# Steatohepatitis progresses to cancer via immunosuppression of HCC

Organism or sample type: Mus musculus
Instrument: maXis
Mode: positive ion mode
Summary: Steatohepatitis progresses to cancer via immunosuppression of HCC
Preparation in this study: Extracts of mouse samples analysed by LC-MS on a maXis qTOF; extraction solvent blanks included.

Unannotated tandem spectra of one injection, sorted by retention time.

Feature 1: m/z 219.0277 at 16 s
peak_mz | I(rel) [%]
:--- | :---
104.1069 | 54.25
121.0255 | 6.53
129.1096 | 9.80
149.9951 | 21.11
151.9466 | 7.29
159.0489 | 6.78
160.0409 | 7.79
177.0606 | 49.76
201.0913 | 7.79
219.0280 | 100.00

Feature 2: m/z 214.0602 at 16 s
peak_mz | I(rel) [%]
:--- | :---
84.0814 | 2.40
110.0714 | 2.40
127.1430 | 1.26
129.1419 | 3.09
138.1167 | 3.67
170.0301 | 2.52
171.0483 | 2.64
173.0421 | 10.08
196.0464 | 4.35
214.0599 | 100.00

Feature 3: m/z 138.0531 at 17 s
peak_mz | I(rel) [%]
:--- | :---
93.0442 | 9.48
95.0592 | 6.00
121.0399 | 100.00
138.0534 | 89.13

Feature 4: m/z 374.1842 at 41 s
peak_mz | I(rel) [%]
:--- | :---
120.0825 | 61.13
132.1018 | 26.86
143.1185 | 25.00
147.0788 | 26.86
147.1120 | 35.64
166.0891 | 100.00
167.0916 | 23.61
195.1138 | 43.97
201.1229 | 32.86
210.0498 | 23.14

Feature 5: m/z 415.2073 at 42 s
peak_mz | I(rel) [%]
:--- | :---
120.0826 | 12.87
126.0549 | 17.69
137.0446 | 10.05
138.0548 | 11.25
144.0677 | 7.34
166.0887 | 9.75
168.0676 | 9.55
186.0779 | 27.03
204.0887 | 100.00
250.1294 | 45.43

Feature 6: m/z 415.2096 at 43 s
peak_mz | I(rel) [%]
:--- | :---
120.0808 | 8.52
126.0561 | 16.52
137.0490 | 19.31
138.0542 | 34.77
144.0680 | 21.44
166.0843 | 16.52
168.0697 | 10.12
186.0769 | 55.52
204.0876 | 100.00
250.1313 | 79.35

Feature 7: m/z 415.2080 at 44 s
peak_mz | I(rel) [%]
:--- | :---
126.0549 | 39.97
137.0459 | 26.15
144.0664 | 32.10
166.0867 | 19.17
168.0651 | 16.35
186.0785 | 63.28
204.0854 | 85.89
205.0916 | 11.44
250.1305 | 100.00
272.1102 | 12.04

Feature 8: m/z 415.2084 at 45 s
peak_mz | I(rel) [%]
:--- | :---
120.0795 | 9.88
126.0551 | 9.88
137.0447 | 20.92
138.0557 | 43.90
144.0658 | 26.32
166.0915 | 8.98
175.1231 | 9.50
186.0764 | 16.31
204.0865 | 100.00
250.1294 | 57.37

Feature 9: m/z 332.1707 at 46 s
peak_mz | I(rel) [%]
:--- | :---
120.0809 | 61.13
121.0847 | 9.80
166.0871 | 100.00
167.0882 | 10.50
197.1304 | 4.54

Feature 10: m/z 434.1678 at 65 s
peak_mz | I(rel) [%]
:--- | :---
137.0462 | 100.00
138.0460 | 6.82
152.0566 | 5.20
166.0869 | 7.69
269.0884 | 10.81
270.0955 | 5.49
432.2097 | 4.22
434.1675 | 13.65

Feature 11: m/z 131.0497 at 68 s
peak_mz | I(rel) [%]
:--- | :---
84.0790 | 14.62
84.9617 | 8.09
86.0952 | 39.70
88.0418 | 10.97
88.9683 | 8.09
103.0530 | 100.00
104.0618 | 14.62
114.0640 | 8.87
116.9759 | 9.14
131.0506 | 79.64

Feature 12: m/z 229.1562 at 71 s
peak_mz | I(rel) [%]
:--- | :---
86.0974 | 30.13
110.0684 | 8.91
114.0926 | 17.13
129.1032 | 15.41
183.1372 | 13.01
185.0265 | 10.61
211.1027 | 11.30
212.0880 | 15.06
220.1236 | 11.30
229.1541 | 100.00

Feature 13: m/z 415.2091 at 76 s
peak_mz | I(rel) [%]
:--- | :---
120.0815 | 14.82
137.0474 | 62.21
138.0542 | 44.48
144.0685 | 8.75
186.0761 | 19.08
187.1142 | 11.54
204.0876 | 63.67
240.0577 | 12.40
250.1315 | 100.00
253.0910 | 9.36

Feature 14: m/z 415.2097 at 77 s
peak_mz | I(rel) [%]
:--- | :---
126.0555 | 45.09
137.0465 | 100.00
138.0564 | 20.70
144.0663 | 30.66
166.0900 | 17.16
186.0744 | 23.57
187.1149 | 13.89
204.0876 | 65.53
250.1293 | 99.46
251.1356 | 8.72

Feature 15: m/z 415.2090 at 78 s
peak_mz | I(rel) [%]
:--- | :---
126.0561 | 34.35
137.0467 | 70.70
138.0564 | 13.13
144.0661 | 10.88
166.0898 | 11.41
186.0766 | 41.50
204.0879 | 85.16
250.1298 | 100.00
253.1015 | 14.59
413.2082 | 13.53

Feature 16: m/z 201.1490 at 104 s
peak_mz | I(rel) [%]
:--- | :---
86.0956 | 100.00
120.0780 | 7.20
129.1023 | 6.74
156.0735 | 5.46
158.0917 | 6.27
175.1202 | 39.14
176.1242 | 5.81
187.1247 | 6.85
192.1187 | 9.17
201.1476 | 64.60

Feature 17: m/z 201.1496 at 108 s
peak_mz | I(rel) [%]
:--- | :---
86.0961 | 100.00
116.0729 | 8.52
120.0800 | 9.36
129.1010 | 5.07
130.1009 | 4.29
132.1028 | 4.95
158.0963 | 9.66
175.1211 | 25.56
191.1191 | 4.29
201.1505 | 49.63

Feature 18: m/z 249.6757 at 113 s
peak_mz | I(rel) [%]
:--- | :---
86.0958 | 100.00
87.0987 | 4.68
140.0822 | 5.76
158.0928 | 7.29
175.1206 | 38.16
185.1049 | 4.56
199.1814 | 67.04
200.1835 | 8.82
227.1764 | 29.05
228.1805 | 6.77

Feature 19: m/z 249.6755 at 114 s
peak_mz | I(rel) [%]
:--- | :---
86.0958 | 100.00
175.1203 | 43.80
185.0715 | 4.40
199.1818 | 86.82
200.1840 | 15.81
227.1763 | 35.50
228.1829 | 4.99

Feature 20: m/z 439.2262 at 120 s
peak_mz | I(rel) [%]
:--- | :---
110.0717 | 12.43
136.0771 | 10.12
143.1181 | 15.33
171.1141 | 29.30
215.1399 | 17.04
227.1021 | 13.29
354.1744 | 100.00
354.6741 | 30.18
389.6908 | 8.82
439.2251 | 33.15

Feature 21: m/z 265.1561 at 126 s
peak_mz | I(rel) [%]
:--- | :---
86.0953 | 15.08
116.0705 | 19.25
117.0752 | 4.23
120.0805 | 100.00
121.0856 | 16.05
125.0654 | 4.17
129.1022 | 8.35
248.1284 | 15.19
249.1275 | 5.22
265.1586 | 55.66

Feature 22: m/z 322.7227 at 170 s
peak_mz | I(rel) [%]
:--- | :---
86.0963 | 33.13
129.1030 | 7.79
143.1189 | 100.00
144.1203 | 8.47
147.1123 | 15.70
171.1152 | 30.91
182.0827 | 28.93
187.1441 | 15.66
260.1973 | 8.39
322.7240 | 7.53

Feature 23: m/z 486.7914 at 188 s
peak_mz | I(rel) [%]
:--- | :---
86.0957 | 88.09
120.0805 | 44.68
147.1135 | 22.25
215.1396 | 42.04
229.1557 | 27.05
363.2236 | 22.88
372.1983 | 28.91
484.2690 | 33.37
485.2710 | 28.76
486.7929 | 100.00

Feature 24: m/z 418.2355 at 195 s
peak_mz | I(rel) [%]
:--- | :---
86.0952 | 19.21
120.0792 | 27.47
175.0869 | 17.20
193.0983 | 55.76
205.1005 | 14.45
249.1612 | 33.08
293.1516 | 32.08
294.1595 | 77.15
339.2295 | 20.09
418.2307 | 100.00

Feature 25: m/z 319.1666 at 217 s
peak_mz | I(rel) [%]
:--- | :---
134.0620 | 8.29
148.0747 | 40.82
149.0822 | 6.32
166.0878 | 100.00
194.0820 | 87.01
195.0833 | 8.20
273.1566 | 15.83
291.1651 | 10.46
301.1564 | 38.09
319.1696 | 63.43

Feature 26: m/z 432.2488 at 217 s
peak_mz | I(rel) [%]
:--- | :---
86.0962 | 16.78
120.0804 | 15.89
193.0986 | 29.44
263.1787 | 12.57
307.1656 | 15.08
308.1744 | 48.83
430.2335 | 29.08
430.2719 | 13.82
430.3206 | 12.93
432.2486 | 100.00

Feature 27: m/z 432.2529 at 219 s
peak_mz | I(rel) [%]
:--- | :---
86.0941 | 24.39
120.0799 | 15.94
159.0884 | 14.71
167.0939 | 11.31
193.0997 | 45.09
263.1771 | 12.67
301.1551 | 10.35
308.1759 | 48.10
430.2841 | 10.35
432.2524 | 100.00

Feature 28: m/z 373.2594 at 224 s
peak_mz | I(rel) [%]
:--- | :---
86.0963 | 20.97
120.0826 | 20.79
144.0825 | 53.60
213.1607 | 32.24
215.1496 | 19.61
274.1883 | 33.01
353.2487 | 36.12
354.2512 | 15.73
371.2515 | 54.96
373.2605 | 100.00

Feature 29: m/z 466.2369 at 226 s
peak_mz | I(rel) [%]
:--- | :---
129.1031 | 27.42
193.1002 | 30.76
341.1484 | 44.38
342.1573 | 39.84
343.1695 | 32.93
344.1720 | 53.08
345.1790 | 42.99
464.2128 | 28.81
464.2790 | 30.96
466.2343 | 100.00

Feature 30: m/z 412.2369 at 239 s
peak_mz | I(rel) [%]
:--- | :---
116.0729 | 16.77
125.0962 | 30.96
171.1032 | 24.05
189.1128 | 56.35
277.2173 | 38.72
279.2299 | 74.71
295.2265 | 100.00
296.2380 | 15.42
359.1911 | 18.86
412.2398 | 28.74

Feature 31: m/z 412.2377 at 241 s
peak_mz | I(rel) [%]
:--- | :---
116.0742 | 21.77
125.0981 | 26.46
171.1043 | 25.17
189.1132 | 47.66
277.2181 | 37.99
279.2318 | 92.33
280.2351 | 18.35
295.2273 | 100.00
296.2339 | 19.06
412.2421 | 24.89

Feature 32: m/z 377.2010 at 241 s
peak_mz | I(rel) [%]
:--- | :---
99.0808 | 26.10
151.1138 | 27.47
189.1128 | 36.84
227.1313 | 25.63
245.1402 | 68.41
277.2174 | 100.00
295.2340 | 42.11
339.2326 | 33.86
357.2482 | 30.66
375.2503 | 32.96

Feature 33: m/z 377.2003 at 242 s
peak_mz | I(rel) [%]
:--- | :---
99.0796 | 25.54
151.1125 | 31.84
163.1137 | 23.07
179.1441 | 29.64
227.1298 | 20.29
245.1399 | 35.62
277.2181 | 100.00
295.2286 | 81.15
339.1822 | 17.08
375.2104 | 23.07

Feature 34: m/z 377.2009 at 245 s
peak_mz | I(rel) [%]
:--- | :---
99.0779 | 32.10
151.1109 | 25.22
163.1136 | 24.87
179.1474 | 19.85
209.1184 | 28.00
245.1368 | 25.42
277.2194 | 100.00
295.2276 | 83.84
297.2252 | 31.71
361.2377 | 22.81

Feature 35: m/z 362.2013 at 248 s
peak_mz | I(rel) [%]
:--- | :---
150.0582 | 11.82
233.1536 | 12.60
268.1921 | 90.33
272.2606 | 12.02
288.1597 | 16.09
309.2083 | 21.51
316.1891 | 20.94
360.1855 | 12.40
360.2780 | 19.76
362.1987 | 100.00

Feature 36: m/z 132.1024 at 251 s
peak_mz | I(rel) [%]
:--- | :---
86.0967 | 75.54
132.1029 | 100.00

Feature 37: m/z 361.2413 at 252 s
peak_mz | I(rel) [%]
:--- | :---
86.0943 | 42.41
253.1968 | 46.19
268.1929 | 72.17
272.2644 | 41.14
299.2523 | 46.19
307.1848 | 37.35
316.2000 | 38.60
327.2323 | 68.99
345.2328 | 69.63
361.2423 | 100.00

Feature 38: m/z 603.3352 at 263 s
peak_mz | I(rel) [%]
:--- | :---
86.0952 | 36.45
120.0810 | 21.97
129.1015 | 31.01
136.0766 | 27.76
180.1036 | 36.11
183.1513 | 25.90
205.1003 | 22.31
317.1488 | 29.98
330.1519 | 24.71
603.3317 | 100.00

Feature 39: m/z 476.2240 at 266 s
peak_mz | I(rel) [%]
:--- | :---
116.0723 | 18.18
117.0376 | 58.79
120.0826 | 27.08
136.0776 | 17.98
186.0975 | 18.99
214.0917 | 100.00
215.0926 | 16.77
361.1593 | 76.56
473.2523 | 21.81
474.2484 | 17.58

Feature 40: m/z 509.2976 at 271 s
peak_mz | I(rel) [%]
:--- | :---
120.0803 | 10.12
213.1264 | 100.00
214.1281 | 10.12
355.2661 | 10.27
474.3253 | 15.39
492.3306 | 10.12
506.3077 | 12.46
506.3316 | 16.42
507.2394 | 12.46
509.2936 | 16.71

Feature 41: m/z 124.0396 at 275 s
peak_mz | I(rel) [%]
:--- | :---
84.0459 | 3.18
124.0397 | 100.00

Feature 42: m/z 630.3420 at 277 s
peak_mz | I(rel) [%]
:--- | :---
86.0963 | 29.35
110.0695 | 26.12
120.0822 | 31.27
183.1497 | 16.06
185.1674 | 18.63
213.1581 | 35.55
444.2498 | 42.19
612.3270 | 17.77
628.3235 | 30.83
630.3498 | 100.00

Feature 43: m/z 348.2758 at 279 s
peak_mz | I(rel) [%]
:--- | :---
99.0785 | 14.15
116.0719 | 14.15
177.1265 | 13.83
247.1734 | 21.70
287.1280 | 17.30
293.2145 | 17.92
294.2409 | 25.46
301.1744 | 16.98
330.2615 | 16.36
348.2781 | 100.00

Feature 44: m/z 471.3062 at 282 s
peak_mz | I(rel) [%]
:--- | :---
86.0934 | 11.57
133.1018 | 11.04
175.1508 | 9.86
202.1068 | 21.68
324.2226 | 21.02
371.2168 | 19.31
372.2223 | 13.01
431.2747 | 10.51
469.3000 | 11.96
471.3055 | 100.00

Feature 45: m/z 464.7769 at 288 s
peak_mz | I(rel) [%]
:--- | :---
427.2218 | 10.20
435.2597 | 14.12
444.2669 | 100.00
444.7660 | 63.87
445.2234 | 11.79
445.2657 | 24.13
447.2714 | 8.80
453.2701 | 21.42
453.7811 | 9.92
462.2541 | 9.26

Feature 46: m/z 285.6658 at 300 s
peak_mz | I(rel) [%]
:--- | :---
206.1143 | 45.95
215.1210 | 86.18
224.1266 | 66.06
233.1327 | 100.00
242.1388 | 97.90
251.1445 | 40.99
257.2443 | 29.49
260.1496 | 52.20
272.1587 | 49.88
274.1550 | 29.25

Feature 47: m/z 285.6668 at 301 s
peak_mz | I(rel) [%]
:--- | :---
206.1164 | 28.05
215.1209 | 94.04
224.1285 | 92.48
233.1316 | 81.30
242.1368 | 51.71
251.1433 | 83.64
260.1483 | 56.88
263.1559 | 29.35
272.1566 | 100.00
274.1570 | 62.84

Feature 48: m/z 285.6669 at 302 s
peak_mz | I(rel) [%]
:--- | :---
206.1146 | 53.08
215.1236 | 59.38
224.1276 | 100.00
233.1322 | 27.51
242.1350 | 50.54
251.1405 | 37.60
260.1485 | 64.55
263.1464 | 15.47
272.1515 | 17.98
274.1591 | 15.65

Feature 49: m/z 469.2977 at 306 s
peak_mz | I(rel) [%]
:--- | :---
355.2639 | 64.70
410.2621 | 70.61
419.2647 | 76.90
429.2325 | 99.85
437.2763 | 59.28
446.2758 | 98.83
446.7799 | 57.57
447.2425 | 100.00
457.7898 | 54.83
465.2562 | 89.65

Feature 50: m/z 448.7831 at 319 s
peak_mz | I(rel) [%]
:--- | :---
213.1623 | 16.32
355.2654 | 32.81
419.2620 | 33.69
419.7643 | 15.62
429.2379 | 29.52
437.2785 | 59.03
437.7795 | 37.84
446.2819 | 78.32
446.7793 | 34.89
447.2440 | 100.00

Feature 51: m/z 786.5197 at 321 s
peak_mz | I(rel) [%]
:--- | :---
184.0749 | 6.22
279.2336 | 100.00
280.2346 | 20.01
301.2164 | 19.64
319.2234 | 7.05
355.2663 | 23.17
373.2755 | 21.15
378.2328 | 16.09
391.2885 | 7.62
426.3214 | 23.45

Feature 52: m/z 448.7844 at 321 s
peak_mz | I(rel) [%]
:--- | :---
133.0636 | 59.81
353.2484 | 34.30
355.2658 | 47.07
410.2598 | 50.00
411.2249 | 43.14
411.2527 | 33.33
428.2697 | 32.84
429.2425 | 35.79
446.2818 | 72.56
447.2583 | 100.00

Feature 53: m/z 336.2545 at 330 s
peak_mz | I(rel) [%]
:--- | :---
81.0698 | 100.00
109.1041 | 54.68
122.0641 | 65.35
135.0842 | 53.33
235.1324 | 52.02
275.2076 | 61.34
290.2176 | 84.02
291.2018 | 64.00
319.2364 | 72.01
334.2756 | 91.99

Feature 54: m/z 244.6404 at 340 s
peak_mz | I(rel) [%]
:--- | :---
81.0707 | 8.89
93.0719 | 7.82
176.0750 | 8.22
196.0928 | 10.61
206.1128 | 11.27
215.1195 | 17.64
224.1259 | 39.26
233.1310 | 85.01
234.1336 | 6.23
242.1366 | 100.00

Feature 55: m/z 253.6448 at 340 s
peak_mz | I(rel) [%]
:--- | :---
110.1084 | 43.48
142.0821 | 28.56
215.1209 | 56.54
224.0205 | 21.74
224.1226 | 77.00
233.1332 | 100.00
235.0981 | 29.81
242.1384 | 85.69
244.0871 | 24.84
244.1237 | 44.09

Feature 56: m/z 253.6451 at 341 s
peak_mz | I(rel) [%]
:--- | :---
151.0468 | 15.27
193.1318 | 14.12
195.1591 | 12.60
199.1500 | 12.60
233.0841 | 13.35
233.1388 | 24.05
242.1391 | 100.00
243.1646 | 17.18
244.1164 | 15.27
246.1275 | 12.60

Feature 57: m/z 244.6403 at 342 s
peak_mz | I(rel) [%]
:--- | :---
171.1157 | 7.61
172.1233 | 8.81
183.0931 | 5.68
203.1035 | 5.44
206.1154 | 7.24
215.1184 | 12.93
224.1254 | 42.63
233.1326 | 95.90
234.1364 | 10.63
242.1395 | 100.00

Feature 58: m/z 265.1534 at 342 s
peak_mz | I(rel) [%]
:--- | :---
170.0790 | 6.27
177.0872 | 5.77
215.1190 | 14.48
224.1271 | 64.99
233.1328 | 61.23
241.1321 | 10.22
242.1382 | 100.00
245.1409 | 7.39
251.1440 | 6.98
254.1469 | 19.74

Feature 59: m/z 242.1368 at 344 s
peak_mz | I(rel) [%]
:--- | :---
143.0552 | 29.39
174.0815 | 16.22
205.1549 | 20.18
211.1198 | 15.36
215.1166 | 24.12
224.1286 | 100.00
224.8936 | 16.22
233.0907 | 16.66
233.1345 | 65.33
242.1377 | 91.21

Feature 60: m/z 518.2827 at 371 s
peak_mz | I(rel) [%]
:--- | :---
184.0743 | 34.91
373.2718 | 29.83
391.2879 | 17.36
413.2386 | 20.80
431.2469 | 33.28
449.2609 | 27.12
467.2648 | 24.77
495.2646 | 100.00
515.2981 | 25.68
515.3725 | 18.26

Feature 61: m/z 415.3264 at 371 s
peak_mz | I(rel) [%]
:--- | :---
119.0857 | 32.11
129.1001 | 16.46
130.0851 | 20.73
147.1147 | 36.17
204.1369 | 18.30
339.2701 | 18.49
357.2819 | 100.00
375.2954 | 18.08
413.2617 | 46.54
415.3313 | 43.48

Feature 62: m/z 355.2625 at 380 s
peak_mz | I(rel) [%]
:--- | :---
95.0861 | 17.80
121.1031 | 14.78
147.1171 | 24.06
159.1204 | 17.54
175.1511 | 14.78
215.1783 | 22.80
309.2519 | 21.06
321.2311 | 14.54
353.2368 | 19.30
355.2589 | 100.00

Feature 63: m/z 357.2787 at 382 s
peak_mz | I(rel) [%]
:--- | :---
133.1034 | 17.90
135.1150 | 16.05
139.1120 | 16.36
173.1355 | 20.06
337.2410 | 19.75
338.2416 | 20.06
341.2757 | 21.61
355.2657 | 100.00
355.7298 | 17.59
357.2838 | 72.85

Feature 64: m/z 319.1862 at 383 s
peak_mz | I(rel) [%]
:--- | :---
81.0694 | 80.60
83.0835 | 59.17
84.0428 | 100.00
111.1165 | 75.48
122.1103 | 56.13
123.1218 | 56.13
161.1293 | 54.08
170.1177 | 77.56
281.2488 | 89.77
317.1879 | 64.29

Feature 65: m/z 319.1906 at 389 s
peak_mz | I(rel) [%]
:--- | :---
84.0792 | 49.18
129.1046 | 37.90
170.1177 | 100.00
238.1397 | 45.97
247.1720 | 38.70
282.2787 | 42.73
285.2096 | 50.00
300.2962 | 37.08
301.2307 | 54.03
317.2140 | 37.08

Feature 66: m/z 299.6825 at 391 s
peak_mz | I(rel) [%]
:--- | :---
147.1170 | 19.46
215.1193 | 35.86
224.1333 | 25.22
238.1420 | 31.01
247.1449 | 29.79
256.1534 | 53.52
259.1621 | 20.97
265.1581 | 100.00
268.1569 | 17.93
280.2662 | 41.65

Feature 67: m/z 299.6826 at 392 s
peak_mz | I(rel) [%]
:--- | :---
95.0832 | 21.19
207.1165 | 25.42
220.1340 | 37.28
247.1467 | 57.62
256.1526 | 100.00
265.1604 | 66.50
268.1654 | 44.92
274.1649 | 44.92
280.2622 | 68.65
281.2637 | 34.33

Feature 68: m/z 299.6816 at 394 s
peak_mz | I(rel) [%]
:--- | :---
215.1206 | 27.49
224.1240 | 22.14
239.1553 | 22.50
247.1401 | 22.14
256.1535 | 100.00
265.1591 | 81.05
268.1533 | 16.43
277.1724 | 31.42
280.2660 | 46.44
282.2818 | 20.00

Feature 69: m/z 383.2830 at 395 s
peak_mz | I(rel) [%]
:--- | :---
84.0789 | 5.48
119.0835 | 5.40
121.1036 | 5.65
131.0860 | 4.98
147.1146 | 9.70
199.1501 | 4.90
345.2436 | 7.51
366.2717 | 4.98
381.2782 | 5.99
383.2826 | 100.00

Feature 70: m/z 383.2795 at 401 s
peak_mz | I(rel) [%]
:--- | :---
84.0807 | 12.37
117.0715 | 4.89
133.1054 | 5.08
147.1162 | 6.58
277.1593 | 3.59
329.2521 | 4.59
347.2480 | 3.89
365.2764 | 10.57
369.2291 | 5.08
383.2787 | 100.00

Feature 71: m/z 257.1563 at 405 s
peak_mz | I(rel) [%]
:--- | :---
120.0886 | 8.30
207.1217 | 7.47
208.0609 | 8.85
225.1342 | 44.53
234.1390 | 100.00
237.1438 | 19.92
243.1442 | 13.83
246.1483 | 49.66
247.1524 | 10.65
255.1507 | 11.34

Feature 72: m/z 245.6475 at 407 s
peak_mz | I(rel) [%]
:--- | :---
83.0828 | 22.16
124.0872 | 43.04
133.0738 | 22.16
148.0704 | 32.28
149.1303 | 20.89
204.1282 | 32.28
217.1972 | 21.52
225.1380 | 41.14
227.1304 | 22.16
234.1409 | 100.00

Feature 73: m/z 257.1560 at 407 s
peak_mz | I(rel) [%]
:--- | :---
81.0667 | 15.92
121.1019 | 17.26
157.0708 | 12.78
170.0788 | 32.28
175.1500 | 16.82
177.0835 | 13.00
196.1718 | 19.29
216.1313 | 25.12
225.1334 | 70.17
234.1388 | 100.00

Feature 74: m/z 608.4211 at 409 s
peak_mz | I(rel) [%]
:--- | :---
357.2795 | 65.87
358.2843 | 20.15
395.2272 | 11.58
413.2369 | 16.36
431.2475 | 30.69
432.2549 | 13.61
449.2598 | 46.78
450.2614 | 16.53
467.2705 | 22.81
608.4217 | 100.00

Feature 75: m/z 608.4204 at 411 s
peak_mz | I(rel) [%]
:--- | :---
313.2386 | 21.26
357.2816 | 100.00
358.2814 | 19.84
395.2281 | 20.95
413.2380 | 23.65
431.2502 | 28.10
449.2616 | 36.82
467.2696 | 19.20
599.9187 | 14.60
608.4127 | 58.40

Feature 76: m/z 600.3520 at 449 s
peak_mz | I(rel) [%]
:--- | :---
122.0594 | 25.61
152.0696 | 24.43
188.0921 | 56.15
276.0653 | 18.64
339.2903 | 19.10
516.3107 | 68.21
517.3091 | 23.57
564.3253 | 39.16
582.3459 | 26.46
600.3515 | 100.00

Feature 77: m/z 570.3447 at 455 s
peak_mz | I(rel) [%]
:--- | :---
122.0594 | 40.33
140.0711 | 18.43
158.0812 | 53.27
176.0931 | 30.22
184.0743 | 33.23
220.0401 | 26.27
276.0629 | 21.44
516.3082 | 100.00
517.3126 | 26.27
570.3444 | 86.28

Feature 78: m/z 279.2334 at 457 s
peak_mz | I(rel) [%]
:--- | :---
95.0836 | 20.13
109.0980 | 14.86
123.1174 | 26.07
135.1222 | 10.23
154.9476 | 10.56
171.1392 | 10.23
181.1254 | 13.53
238.1212 | 11.22
277.2197 | 13.20
279.2336 | 100.00

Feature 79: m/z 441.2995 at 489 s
peak_mz | I(rel) [%]
:--- | :---
85.0290 | 2.70
116.0706 | 3.27
175.1181 | 3.38
237.2053 | 2.55
281.2352 | 2.44
407.7786 | 2.18
422.3309 | 2.86
424.3508 | 2.29
439.3044 | 3.64
441.2997 | 100.00

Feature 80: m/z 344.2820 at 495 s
peak_mz | I(rel) [%]
:--- | :---
76.0382 | 74.32
97.1021 | 12.46
151.1478 | 9.97
233.2257 | 12.30
264.2687 | 46.26
324.2924 | 16.20
326.2705 | 100.00
327.2681 | 19.01
342.3043 | 9.81
344.2843 | 94.09

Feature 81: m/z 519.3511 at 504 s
peak_mz | I(rel) [%]
:--- | :---
104.1068 | 21.75
125.0006 | 9.47
184.0746 | 100.00
265.2542 | 7.56
341.3080 | 4.56
357.3034 | 4.98
506.3593 | 6.27

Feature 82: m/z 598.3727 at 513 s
peak_mz | I(rel) [%]
:--- | :---
122.0596 | 4.10
158.0808 | 5.78
176.0934 | 4.09
247.2420 | 10.90
265.2545 | 22.25
266.2562 | 4.17
283.2652 | 100.00
284.2675 | 10.53
544.3428 | 9.61
598.3719 | 12.68

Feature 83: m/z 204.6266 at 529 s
peak_mz | I(rel) [%]
:--- | :---
85.0608 | 5.77
131.0029 | 19.62
137.1338 | 11.35
149.0116 | 40.38
151.0732 | 5.77
155.1318 | 9.04
165.0834 | 5.38
167.0211 | 12.12
193.1183 | 100.00
202.1221 | 9.04

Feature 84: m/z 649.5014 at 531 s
peak_mz | I(rel) [%]
:--- | :---
321.2423 | 100.00
322.2490 | 17.97
322.2710 | 29.64
351.2504 | 18.12
647.4443 | 7.06

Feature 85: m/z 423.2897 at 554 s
peak_mz | I(rel) [%]
:--- | :---
75.0427 | 7.90
97.0994 | 7.20
98.9835 | 27.86
127.0152 | 22.14
147.1180 | 4.65
155.0104 | 63.13
156.0153 | 5.99
183.0426 | 100.00
297.2840 | 12.27
299.2973 | 6.91

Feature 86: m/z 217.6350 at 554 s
peak_mz | I(rel) [%]
:--- | :---
81.0683 | 19.08
95.0826 | 12.05
112.9739 | 7.03
131.0034 | 44.38
149.0135 | 41.36
167.0253 | 28.91
197.1208 | 100.00
197.2188 | 7.03
201.2153 | 8.23
206.1248 | 89.36

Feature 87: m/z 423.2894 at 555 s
peak_mz | I(rel) [%]
:--- | :---
97.0998 | 4.95
98.9842 | 21.25
127.0169 | 24.04
155.0116 | 46.58
183.0427 | 100.00
297.2805 | 9.18

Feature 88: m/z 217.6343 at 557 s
peak_mz | I(rel) [%]
:--- | :---
95.0851 | 7.38
109.1009 | 4.92
119.0921 | 6.15
121.1031 | 6.89
131.0028 | 12.18
149.0134 | 35.42
167.0244 | 24.72
197.1210 | 100.00
198.1261 | 4.92
206.1268 | 61.38

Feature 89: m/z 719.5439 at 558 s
peak_mz | I(rel) [%]
:--- | :---
184.0749 | 56.64
361.2778 | 12.73
365.2682 | 24.15
374.2614 | 9.99
377.2668 | 100.00
378.2706 | 22.84
575.5071 | 15.94
576.5034 | 10.65
716.5411 | 8.57
717.5892 | 15.66

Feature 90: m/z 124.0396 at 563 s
peak_mz | I(rel) [%]
:--- | :---
123.0533 | 5.88
123.0921 | 9.41
124.0386 | 89.99
124.0892 | 100.00

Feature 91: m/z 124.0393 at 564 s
peak_mz | I(rel) [%]
:--- | :---
79.0398 | 9.37
124.0386 | 100.00

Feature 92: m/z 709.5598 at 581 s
peak_mz | I(rel) [%]
:--- | :---
184.0750 | 52.05
185.0783 | 4.01
353.2675 | 100.00
354.2723 | 19.70
379.2836 | 84.08
380.2865 | 20.65
706.5419 | 13.23
707.5444 | 5.04

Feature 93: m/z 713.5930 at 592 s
peak_mz | I(rel) [%]
:--- | :---
184.0740 | 50.10
247.2437 | 21.53
265.2542 | 71.19
266.2575 | 17.33
339.2892 | 66.21
340.2928 | 13.53
357.3016 | 100.00
358.3041 | 18.66
575.5006 | 23.13
576.5006 | 8.75

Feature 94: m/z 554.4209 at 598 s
peak_mz | I(rel) [%]
:--- | :---
244.1572 | 10.60
321.2110 | 8.67
339.2213 | 19.47
340.2283 | 4.52
357.2335 | 4.45
376.2768 | 100.00
376.7768 | 40.67
377.2786 | 7.37
554.4212 | 22.02

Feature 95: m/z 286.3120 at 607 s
peak_mz | I(rel) [%]
:--- | :---
187.1135 | 5.61
198.8532 | 5.61
203.1865 | 5.85
212.2413 | 9.75
258.2137 | 11.71
286.3146 | 100.00

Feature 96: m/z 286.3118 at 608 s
peak_mz | I(rel) [%]
:--- | :---
83.0850 | 60.99
95.0840 | 85.41
271.2285 | 100.00
284.1455 | 82.95

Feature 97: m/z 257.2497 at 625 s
peak_mz | I(rel) [%]
:--- | :---
89.0575 | 8.72
103.0730 | 11.01
117.0915 | 16.97
139.1473 | 11.93
160.9814 | 8.26
173.1522 | 8.72
193.1865 | 10.55
215.1441 | 15.14
227.9871 | 9.17
257.2527 | 100.00

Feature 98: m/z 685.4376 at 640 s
peak_mz | I(rel) [%]
:--- | :---
184.0772 | 19.18
313.2756 | 11.05
440.2114 | 6.07
496.2777 | 7.59
549.4976 | 5.63
617.3504 | 5.85
665.4687 | 14.31
672.6050 | 6.07
683.5697 | 12.02
685.4426 | 100.00

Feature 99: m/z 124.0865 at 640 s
peak_mz | I(rel) [%]
:--- | :---
122.0669 | 7.94
124.0864 | 100.00

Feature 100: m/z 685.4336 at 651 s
peak_mz | I(rel) [%]
:--- | :---
86.0969 | 4.40
184.0735 | 5.22
299.2538 | 4.86
496.2788 | 10.63
664.4684 | 5.04
665.4490 | 10.72
682.6529 | 4.77
683.4133 | 5.50
683.5647 | 10.36
685.4381 | 100.00

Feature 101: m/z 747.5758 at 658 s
peak_mz | I(rel) [%]
:--- | :---
184.0742 | 100.00
361.2759 | 32.62
385.2775 | 12.89
387.2894 | 7.86
390.2754 | 13.23
609.5274 | 15.81
610.5250 | 6.51
611.5370 | 6.80
744.5611 | 8.86
747.5719 | 13.11

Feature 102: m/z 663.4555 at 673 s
peak_mz | I(rel) [%]
:--- | :---
184.0766 | 36.23
299.2578 | 68.02
327.0807 | 35.55
383.1493 | 27.05
439.2026 | 70.07
495.2678 | 73.49
496.2725 | 32.81
523.4778 | 86.72
551.3325 | 65.48
663.4634 | 100.00

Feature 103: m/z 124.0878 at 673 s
peak_mz | I(rel) [%]
:--- | :---
123.0903 | 13.33
124.0395 | 79.98
124.0876 | 100.00

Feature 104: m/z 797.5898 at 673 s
peak_mz | I(rel) [%]
:--- | :---
125.0003 | 4.29
184.0752 | 100.00
185.0784 | 8.48
793.5928 | 10.81
794.5986 | 13.73
795.6064 | 5.19
797.5902 | 11.76

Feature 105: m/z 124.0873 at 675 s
peak_mz | I(rel) [%]
:--- | :---
106.0783 | 8.65
107.0528 | 7.27
124.0847 | 100.00

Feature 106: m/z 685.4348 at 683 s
peak_mz | I(rel) [%]
:--- | :---
184.0717 | 15.83
384.1444 | 4.12
495.2716 | 4.28
552.3369 | 5.07
553.3345 | 5.07
646.5163 | 3.80
665.4617 | 6.81
682.6142 | 3.88
683.5421 | 5.94
685.4357 | 100.00

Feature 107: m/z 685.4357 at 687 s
peak_mz | I(rel) [%]
:--- | :---
184.0736 | 17.42
311.2565 | 3.20
325.2691 | 4.23
496.2628 | 5.95
549.4891 | 7.17
609.3921 | 3.52
665.4655 | 5.38
683.4578 | 4.48
683.5786 | 3.65
685.4340 | 100.00

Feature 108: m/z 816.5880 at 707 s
peak_mz | I(rel) [%]
:--- | :---
125.0006 | 6.37
184.0745 | 100.00
185.0777 | 20.09
186.0792 | 9.09
757.5123 | 8.14
812.6063 | 21.88
813.6125 | 11.20
816.5876 | 17.58

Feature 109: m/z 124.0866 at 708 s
peak_mz | I(rel) [%]
:--- | :---
123.0902 | 10.97
124.0393 | 65.82
124.0873 | 100.00

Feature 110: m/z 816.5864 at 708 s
peak_mz | I(rel) [%]
:--- | :---
124.9998 | 5.80
146.9825 | 4.28
184.0746 | 100.00
185.0769 | 20.69
186.0799 | 8.91
757.5147 | 11.37
758.5154 | 4.76
812.6089 | 29.05
813.6114 | 13.82
816.5862 | 20.74

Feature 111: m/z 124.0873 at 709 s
peak_mz | I(rel) [%]
:--- | :---
88.3141 | 3.86
124.0878 | 100.00

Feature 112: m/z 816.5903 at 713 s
peak_mz | I(rel) [%]
:--- | :---
184.0747 | 100.00
185.0779 | 14.89
186.0792 | 7.43
757.5091 | 6.43
812.6093 | 27.39
813.6123 | 11.23
816.5861 | 16.72

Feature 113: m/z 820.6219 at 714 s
peak_mz | I(rel) [%]
:--- | :---
184.0753 | 100.00
185.0780 | 6.54
757.5120 | 6.10
758.5201 | 5.71
816.5901 | 13.09
817.5931 | 15.34
818.5959 | 9.09
820.6221 | 25.88

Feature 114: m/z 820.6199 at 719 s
peak_mz | I(rel) [%]
:--- | :---
184.0747 | 100.00
185.0784 | 6.05
758.5150 | 4.68
816.5912 | 8.78
817.5959 | 13.48
818.6011 | 6.02
820.6194 | 24.38

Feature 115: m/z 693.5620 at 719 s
peak_mz | I(rel) [%]
:--- | :---
184.0753 | 100.00
185.0787 | 7.60
549.4847 | 18.59
550.5018 | 13.02
551.5036 | 18.93
552.5358 | 15.41
690.5145 | 8.34
690.5467 | 9.23
690.5948 | 7.73
693.5638 | 89.40

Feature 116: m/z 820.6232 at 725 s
peak_mz | I(rel) [%]
:--- | :---
124.9997 | 4.42
184.0749 | 100.00
185.0768 | 5.46
757.5120 | 4.79
816.5895 | 6.88
817.5936 | 10.10
818.6039 | 7.27
820.6218 | 30.64

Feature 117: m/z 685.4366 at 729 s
peak_mz | I(rel) [%]
:--- | :---
81.0671 | 3.69
97.0667 | 3.84
184.0732 | 6.46
279.2680 | 4.07
280.2733 | 3.54
311.2586 | 14.37
339.2961 | 6.61
547.5135 | 12.92
549.4810 | 5.30
685.4371 | 100.00

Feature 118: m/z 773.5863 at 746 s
peak_mz | I(rel) [%]
:--- | :---
184.0743 | 100.00
185.0779 | 7.92
385.2748 | 5.59
628.5382 | 6.58
629.5375 | 4.39
769.5649 | 4.07
770.6022 | 26.07
771.6126 | 11.13
773.5867 | 6.49
